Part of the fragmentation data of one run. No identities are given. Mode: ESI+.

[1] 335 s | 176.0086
116.0050, 100% | 137.0012, 82% | 106.9998, 79% | 146.0065, 68% | 97.9939, 51% | 147.0060, 23% | 137.9898, 18% | 125.0083, 14% | 98.9899, 12% | 108.9926, 11%

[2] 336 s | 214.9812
146.0060, 100% | 116.0059, 56% | 137.0010, 54% | 106.9989, 54% | 176.0058, 45% | 97.9924, 29% | 125.0123, 25% | 147.0029, 19% | 177.0009, 14% | 98.9911, 12%

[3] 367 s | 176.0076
116.0043, 100% | 106.9983, 88% | 137.0017, 70% | 146.0060, 56% | 97.9942, 37% | 147.0057, 21% | 117.0056, 20% | 137.9962, 17% | 107.9976, 17% | 108.9878, 7%

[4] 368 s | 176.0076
116.0046, 100% | 146.0061, 68% | 106.9998, 62% | 97.9943, 49% | 136.9998, 43% | 117.0042, 25% | 107.9983, 13% | 147.0048, 13% | 137.9992, 13% | 125.0105, 12%

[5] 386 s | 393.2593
393.2625, 100% | 391.2534, 10% | 283.1644, 8% | 234.9417, 8% | 252.9136, 6% | 286.1553, 5% | 234.9120, 5% | 391.2051, 5% | 156.8802, 5%

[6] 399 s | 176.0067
137.0019, 100% | 116.0036, 86% | 146.0070, 75% | 106.9990, 72% | 97.9937, 58% | 107.9960, 16% | 137.9955, 14% | 125.0096, 12% | 117.9978, 9% | 117.0018, 9%

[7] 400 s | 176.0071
116.0055, 100% | 136.9997, 86% | 146.0063, 80% | 106.9987, 80% | 97.9940, 54% | 147.0033, 23% | 125.0108, 17% | 107.9998, 17% | 117.0026, 14% | 137.9984, 9%

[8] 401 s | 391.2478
391.2471, 100% | 152.9491, 13% | 234.9005, 10% | 232.9372, 6% | 154.9450, 5% | 233.1954, 5%

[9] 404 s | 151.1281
135.1047, 100% | 134.0938, 18% | 136.1063, 18% | 151.1303, 17% | 120.0776, 12% | 129.0071, 4%

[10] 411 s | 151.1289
135.1035, 100% | 151.1327, 33% | 134.0962, 32% | 108.0192, 15% | 136.1046, 11% | 51.9101, 9% | 118.0195, 9% | 138.0221, 8%

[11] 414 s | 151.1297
135.1038, 100% | 151.1279, 31% | 134.0978, 20% | 136.1069, 17% | 120.0774, 11% | 109.0171, 7% | 138.0101, 7% | 121.0933, 6% | 122.0963, 6%

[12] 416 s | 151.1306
135.1048, 100% | 134.0959, 29% | 151.1328, 14% | 136.1073, 11% | 120.0793, 11% | 106.0641, 10% | 138.0303, 6% | 91.0557, 6% | 139.0133, 5% | 138.0051, 5%

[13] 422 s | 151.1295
135.1051, 100% | 134.0980, 38% | 151.1322, 20% | 136.1037, 14% | 120.0831, 13% | 138.0136, 9% | 108.0053, 6% | 122.0952, 6%

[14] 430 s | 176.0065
116.0051, 100% | 146.0069, 70% | 137.0015, 61% | 107.0001, 56% | 97.9950, 31% | 117.0042, 21% | 107.9988, 9% | 137.9989, 9% | 100.9954, 7% | 125.0088, 7%

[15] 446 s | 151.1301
135.1018, 100% | 151.1314, 33% | 134.0969, 30% | 136.1081, 23% | 120.0839, 13% | 109.0090, 7% | 133.9994, 7% | 99.0036, 7% | 149.1144, 5%

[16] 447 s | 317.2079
317.2072, 100% | 162.9716, 55% | 240.9888, 25% | 180.9816, 20% | 163.9790, 7% | 181.9877, 6%

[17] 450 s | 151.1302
135.1034, 100% | 134.0966, 25% | 151.1292, 24% | 136.1097, 13% | 130.0046, 10% | 122.0997, 7% | 120.0833, 7% | 107.0675, 7%

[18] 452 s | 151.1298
135.1038, 100% | 134.0973, 38% | 151.1292, 30% | 136.1107, 26% | 120.0805, 10% | 117.0572, 9% | 148.1142, 9% | 138.0089, 6% | 132.0812, 6%

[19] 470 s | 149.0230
135.1044, 100% | 134.0965, 35% | 120.0800, 19% | 136.1074, 17% | 149.0199, 11% | 121.0321, 6% | 105.9577, 5% | 133.9590, 5% | 107.0696, 5% | 123.9650, 5%

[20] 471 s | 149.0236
135.1062, 100% | 134.0959, 29% | 136.1034, 16% | 149.0233, 14% | 120.0781, 10%

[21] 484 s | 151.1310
135.1050, 100% | 134.0965, 41% | 151.1317, 25% | 136.1037, 14% | 120.0807, 9%

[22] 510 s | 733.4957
377.2669, 100% | 378.2631, 38% | 383.2363, 13% | 374.7581, 10% | 595.4512, 9% | 551.9133, 7% | 375.7328, 6% | 121.1007, 6% | 379.2751, 6% | 733.5031, 6%

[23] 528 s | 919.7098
917.6749, 100% | 639.4781, 89% | 880.6828, 87% | 916.7050, 87% | 319.2151, 85% | 663.4449, 80% | 638.4385, 73% | 639.5219, 62%

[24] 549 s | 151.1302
135.1041, 100% | 134.0971, 51% | 151.1308, 22% | 136.1064, 16% | 120.0810, 8%

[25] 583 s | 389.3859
389.3877, 100% | 234.2080, 27% | 249.2295, 23% | 250.2370, 6% | 235.2146, 5% | 277.2691, 5% | 290.2674, 4% | 236.2155, 4% | 135.0921, 4% | 150.1147, 3%

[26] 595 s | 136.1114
136.1095, 100% | 121.0886, 52% | 120.0802, 17% | 134.0910, 16% | 106.0687, 15% | 122.0901, 10% | 119.0727, 7% | 107.0810, 6% | 93.0700, 5% | 118.0634, 5%

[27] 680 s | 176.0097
116.0058, 100% | 146.0064, 73% | 107.0007, 52% | 137.0005, 48% | 97.9952, 17% | 147.0075, 13% | 98.9923, 11% | 158.9611, 11% | 138.0003, 10% | 116.9973, 9%

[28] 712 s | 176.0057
116.0049, 100% | 106.9988, 75% | 146.0064, 39% | 137.0005, 33% | 97.9945, 27% | 147.0000, 19% | 125.0108, 17% | 90.9825, 16% | 117.0065, 12% | 137.9923, 12%

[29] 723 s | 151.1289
135.1045, 100% | 134.0956, 41% | 136.1009, 22% | 120.0797, 20% | 151.1299, 15% | 137.1054, 11% | 90.0025, 11% | 92.0113, 11% | 138.0195, 10% | 122.0956, 7%

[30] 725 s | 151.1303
135.1055, 100% | 134.0955, 23% | 151.1288, 15% | 120.0813, 12% | 136.1053, 8% | 94.0714, 6% | 130.0170, 6% | 91.0478, 4%

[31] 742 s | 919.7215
919.7188, 100% | 917.6829, 96% | 639.4643, 64% | 677.9849, 59% | 790.0096, 37% | 321.2458, 35% | 623.4951, 35%

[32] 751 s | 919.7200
917.6929, 100% | 789.9845, 70% | 637.4600, 60% | 789.8915, 52% | 881.7349, 51% | 261.1371, 48% | 641.4326, 45% | 599.4883, 43% | 319.2124, 42% | 149.0975, 37%

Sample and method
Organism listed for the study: Fungi
Acquired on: maXis
Study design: A collection of fungal isolates from varied environments profiled by LC-MS on a maXis instrument for the GNPS platform.
Method: maXis
Data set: Fungi Collection
Keywords: Fungi
Accession: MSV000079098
